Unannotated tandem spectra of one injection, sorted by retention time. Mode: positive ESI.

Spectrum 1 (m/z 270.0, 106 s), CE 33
253.0	1.00

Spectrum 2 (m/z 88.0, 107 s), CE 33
70.9	0.01;
88.0	1.00

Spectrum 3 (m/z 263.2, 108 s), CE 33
134.1	0.02;
135.9	0.05;
137.0	0.03;
138.0	0.12;
148.0	0.02;
149.0	0.02;
150.1	0.20;
151.1	0.03;
195.1	0.06;
203.2	0.05;
227.0	0.05;
228.2	0.03;
231.2	0.03;
245.2	1.00;
246.2	0.37;
247.3	0.04

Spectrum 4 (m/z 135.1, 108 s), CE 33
89.0	1.00;
106.8	0.02;
135.0	0.18

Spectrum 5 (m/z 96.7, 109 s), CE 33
95.8	0.58;
96.9	1.00

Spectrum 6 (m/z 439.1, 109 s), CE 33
174.0	0.12;
220.0	1.00

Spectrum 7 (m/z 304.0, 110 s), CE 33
110.9	0.02;
185.1	0.03;
199.1	0.19;
220.1	0.02;
258.0	0.03;
285.2	0.04;
286.8	1.00

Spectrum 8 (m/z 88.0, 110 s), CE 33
58.9	0.01;
60.0	0.01;
70.9	0.01;
87.8	1.00

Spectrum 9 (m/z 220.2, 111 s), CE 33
84.0	0.03;
132.0	0.03;
173.1	0.12;
174.0	0.38;
175.1	0.02;
201.3	0.13;
202.2	1.00;
203.2	0.02

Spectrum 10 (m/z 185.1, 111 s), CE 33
110.0	0.04;
133.9	1.00;
166.0	0.04;
167.1	0.13;
168.0	0.04

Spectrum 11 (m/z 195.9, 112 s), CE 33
151.0	0.03;
163.1	0.10;
164.0	1.00;
177.0	0.05;
178.1	0.05;
179.2	0.14;
181.7	0.05

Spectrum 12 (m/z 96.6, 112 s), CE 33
95.9	0.50;
96.9	1.00

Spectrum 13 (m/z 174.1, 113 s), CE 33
126.0	0.13;
127.1	0.72;
128.0	1.00;
155.9	0.05;
157.1	0.04

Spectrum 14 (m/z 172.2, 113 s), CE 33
124.1	0.06;
125.1	0.39;
126.1	1.00;
127.0	0.71;
154.1	0.04;
155.0	0.06;
156.1	0.04

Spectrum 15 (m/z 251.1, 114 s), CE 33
89.0	0.11;
113.9	0.06;
114.9	0.03;
137.9	0.03;
163.0	0.06;
192.1	0.09;
234.1	1.00;
235.1	0.10

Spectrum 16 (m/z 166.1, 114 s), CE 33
119.9	1.00;
149.0	0.04

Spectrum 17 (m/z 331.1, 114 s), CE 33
120.0	0.10;
166.0	1.00

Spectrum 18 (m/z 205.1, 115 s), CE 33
148.9	0.03;
170.0	0.05;
186.1	0.09;
187.3	0.25;
188.1	1.00

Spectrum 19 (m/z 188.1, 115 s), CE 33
84.0	0.04;
87.9	0.05;
104.9	0.29;
106.0	0.05;
113.8	0.03;
118.1	0.03;
127.2	0.08;
140.5	0.05;
141.1	0.05;
142.1	0.07;
143.1	0.05;
145.0	0.03;
152.1	0.08;
153.0	0.05;
155.0	0.70;
155.9	0.34;
159.1	0.10;
160.0	0.08;
169.0	0.53;
170.1	0.81;
171.2	1.00;
173.0	0.04

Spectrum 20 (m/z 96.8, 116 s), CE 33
96.1	0.59;
96.9	1.00

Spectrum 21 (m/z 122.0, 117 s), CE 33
104.9	1.00;
122.0	0.26

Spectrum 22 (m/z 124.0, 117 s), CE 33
104.9	0.05;
105.9	1.00;
106.9	0.04;
124.0	0.03

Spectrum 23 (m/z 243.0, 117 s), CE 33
105.0	0.05;
121.9	1.00

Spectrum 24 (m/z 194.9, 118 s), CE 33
104.8	0.08;
122.0	1.00;
133.1	0.02;
134.0	0.03;
134.9	0.05;
138.1	0.03;
139.1	0.04;
148.0	0.03;
148.9	0.02;
151.1	0.03;
162.0	0.28;
163.0	0.27;
166.1	0.03;
167.1	0.04;
176.2	0.11;
177.0	0.25;
178.0	0.03;
179.8	0.02

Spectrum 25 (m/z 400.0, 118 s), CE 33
121.9	1.00;
149.1	0.02;
205.0	0.03;
279.1	0.28

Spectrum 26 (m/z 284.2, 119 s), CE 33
105.0	0.03;
122.0	0.10;
266.2	1.00;
267.2	0.02

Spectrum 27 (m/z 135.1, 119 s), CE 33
88.9	1.00;
107.0	0.03;
135.0	0.27

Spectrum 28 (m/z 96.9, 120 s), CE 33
68.0	0.01;
69.0	0.01;
79.1	0.01;
94.9	0.01;
96.8	1.00

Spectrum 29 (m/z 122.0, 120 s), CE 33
104.9	1.00;
122.0	0.26

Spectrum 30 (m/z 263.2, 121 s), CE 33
146.0	0.09;
148.0	0.23;
149.0	0.03;
150.0	0.06;
162.1	0.02;
164.1	1.00;
165.1	0.09;
166.1	0.05;
186.0	0.03;
200.2	0.02;
202.2	0.03;
218.3	0.03;
245.1	0.39;
246.2	0.57;
247.2	0.08

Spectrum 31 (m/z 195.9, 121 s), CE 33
162.9	0.11;
163.9	1.00;
177.1	0.06;
178.1	0.15;
179.1	0.03;
181.8	0.05

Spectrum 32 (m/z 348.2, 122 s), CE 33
169.0	1.00;
180.1	0.10;
313.1	0.07;
329.1	0.22;
330.3	0.12;
330.9	0.28

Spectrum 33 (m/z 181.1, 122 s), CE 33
132.0	0.06;
133.0	0.65;
134.0	1.00;
135.0	0.26;
136.0	0.07;
149.1	0.12;
151.0	0.08;
160.9	0.02;
162.1	0.10;
163.0	0.40;
164.1	0.08;
165.0	0.16

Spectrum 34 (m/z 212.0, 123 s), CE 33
179.0	0.02;
180.1	0.03;
193.0	0.08;
193.9	0.13;
195.1	1.00

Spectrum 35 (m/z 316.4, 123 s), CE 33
159.1	0.04;
176.0	0.14;
184.2	0.03;
216.1	1.00;
217.1	0.09;
260.2	0.05

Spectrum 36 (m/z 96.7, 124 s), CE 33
95.9	0.62;
96.8	1.00

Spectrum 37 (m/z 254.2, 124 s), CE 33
236.1	1.00;
237.2	0.04

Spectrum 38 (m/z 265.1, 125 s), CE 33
89.0	0.04;
97.9	0.02;
114.0	0.14;
115.1	0.09;
152.1	0.09;
177.0	0.65;
178.0	0.03;
206.2	0.23;
207.3	0.04;
248.2	1.00;
249.3	0.05

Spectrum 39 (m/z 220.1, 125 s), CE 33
71.9	0.02;
90.0	0.34;
116.0	0.04;
174.2	0.04;
184.1	0.23;
202.1	1.00

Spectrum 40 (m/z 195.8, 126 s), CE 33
163.8	1.00;
177.0	0.05;
178.1	0.17;
179.0	0.03;
181.8	0.03

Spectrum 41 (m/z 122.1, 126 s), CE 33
104.9	1.00;
122.0	0.38

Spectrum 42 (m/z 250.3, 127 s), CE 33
81.9	0.03;
83.9	1.00;
135.9	0.04

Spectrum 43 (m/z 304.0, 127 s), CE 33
199.0	0.17;
271.1	0.03;
285.4	0.08;
286.8	1.00

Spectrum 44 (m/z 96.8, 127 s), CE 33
68.9	0.01;
96.8	1.00

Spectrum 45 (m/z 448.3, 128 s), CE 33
259.3	1.00;
260.2	0.16;
277.2	0.10;
284.2	0.40;
285.2	0.07;
301.3	0.77;
302.3	0.31;
303.3	0.02;
319.2	0.39;
320.3	0.05;
363.2	0.02;
385.2	0.04;
388.3	0.09;
402.3	0.05;
406.3	0.58;
407.3	0.11;
413.3	0.06;
430.4	0.64;
431.3	0.27;
432.4	0.03

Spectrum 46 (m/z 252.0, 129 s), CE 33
105.0	0.08;
135.9	0.02;
138.9	0.04;
166.0	0.02;
202.3	0.02;
220.0	0.02;
224.2	0.04;
233.2	0.05;
234.9	1.00

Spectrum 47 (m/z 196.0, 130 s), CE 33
163.2	0.20;
163.8	1.00;
177.1	0.04;
178.0	0.19;
179.0	0.03;
181.7	0.05

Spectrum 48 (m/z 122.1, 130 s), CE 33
105.0	1.00;
121.9	0.33

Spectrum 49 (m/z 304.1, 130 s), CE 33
111.0	0.03;
187.1	0.04;
199.1	0.24;
285.1	0.02;
286.4	0.34;
287.0	1.00

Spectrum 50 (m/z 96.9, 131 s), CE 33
68.9	0.01;
96.9	1.00

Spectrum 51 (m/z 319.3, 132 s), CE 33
234.2	0.02;
259.3	0.02;
277.1	1.00;
278.3	0.15;
284.2	0.49;
285.2	0.08;
301.3	0.25;
302.2	0.33;
303.2	0.06

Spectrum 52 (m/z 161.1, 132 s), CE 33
144.0	1.00

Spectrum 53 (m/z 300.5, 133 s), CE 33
115.9	0.04;
123.0	0.03;
143.2	0.07;
159.0	0.03;
184.1	0.04;
193.2	1.00;
202.1	0.06;
206.1	0.03;
216.1	0.13;
230.3	0.08;
234.1	0.11;
234.9	0.04;
245.2	0.03;
250.2	0.92;
250.8	0.25;
268.1	0.05;
272.2	0.16;
273.0	0.07;
281.2	0.05;
282.3	0.07;
283.1	0.14;
285.9	0.03

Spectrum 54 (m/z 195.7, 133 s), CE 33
162.9	0.13;
163.9	1.00;
177.0	0.05;
178.0	0.24;
181.7	0.05

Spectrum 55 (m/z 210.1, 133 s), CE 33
191.2	0.28;
192.2	1.00;
193.1	0.40

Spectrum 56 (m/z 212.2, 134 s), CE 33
192.0	0.28;
193.0	1.00;
194.1	0.60;
195.0	0.07

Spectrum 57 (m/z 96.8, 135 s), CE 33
95.9	0.23;
96.9	1.00

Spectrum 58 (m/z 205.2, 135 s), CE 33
188.0	1.00

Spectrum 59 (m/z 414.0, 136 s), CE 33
146.1	0.04;
188.0	0.35;
191.0	0.09;
192.1	0.20;
193.0	0.06;
205.0	1.00;
206.2	0.03;
209.1	0.35;
210.2	0.70;
267.2	0.02;
395.3	0.03

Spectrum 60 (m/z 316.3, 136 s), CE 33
101.9	1.00;
114.9	0.03;
123.1	0.31;
128.0	0.05;
133.1	0.03;
184.1	0.09;
255.2	0.04

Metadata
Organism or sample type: Nicotiana tabacum
Sample: strain: White Burley; method: LC-MS positive ion mode, Thermo LTQ; material: leaf
Project: M-CMV infected Nicotiana tabacum
Repository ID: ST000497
